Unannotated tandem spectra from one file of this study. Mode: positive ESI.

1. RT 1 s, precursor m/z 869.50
758.480[0.12];737.494[1.00];733.312[0.09];716.770[0.09];704.270[0.10];503.597[0.10];445.546[0.09];445.218[0.10];427.208[0.16];409.422[0.10];409.197[0.68];353.171[0.10];324.169[0.12];104.984[0.09]

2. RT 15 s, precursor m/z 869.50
849.319[0.17];830.903[0.17];774.178[0.18];739.794[0.16];738.480[0.17];737.494[1.00];732.165[0.17];731.561[0.17];705.830[0.17];615.455[0.16];557.262[0.18];418.314[0.18];333.911[0.17];324.693[0.16]

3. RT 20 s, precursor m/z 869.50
819.584[0.18];760.407[0.17];737.494[1.00];586.700[0.18];576.541[0.17];518.783[0.17];491.580[0.17];491.135[0.17];426.795[0.17];421.195[0.18];409.198[0.31];294.177[0.17];186.241[0.19];169.915[0.17]

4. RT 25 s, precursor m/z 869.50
817.406[0.23];795.142[0.24];737.494[0.86];705.846[0.22];576.654[0.23];557.255[0.21];541.350[0.22];412.479[0.22];409.197[1.00];337.177[0.21];324.169[0.33];294.212[0.32];294.210[0.23];117.020[0.23]

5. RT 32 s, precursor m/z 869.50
840.336[0.14];737.495[1.00];725.621[0.15];557.253[0.13];491.090[0.14];445.219[0.15];409.197[0.14];367.187[0.16];353.171[0.16];294.233[0.18];294.231[0.14];289.092[0.14];177.991[0.14];119.151[0.13]

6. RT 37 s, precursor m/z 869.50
856.120[0.28];771.851[0.28];756.737[0.29];751.774[0.27];737.494[1.00];718.653[0.28];692.331[0.27];633.780[0.27];632.649[0.29];578.267[0.27];576.755[0.30];562.291[0.27];545.791[0.29];179.011[0.27]

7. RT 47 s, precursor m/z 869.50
864.538[0.19];812.904[0.14];771.452[0.15];744.002[0.15];737.494[1.00];665.902[0.15];628.387[0.15];562.335[0.14];550.674[0.14];436.337[0.18];427.208[0.19];367.187[0.15];328.862[0.15];178.033[0.17]

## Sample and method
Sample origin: Bathymodiolus puteoserpentis
Run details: method: AP-MALDI imaging, DHB matrix, positive mode
Data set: MetaboLights MTBLS805 - GNPS Spatial metabolomics of in situ, host-microbe interactions (On-tissue MALDI imaging MS/MS assay)
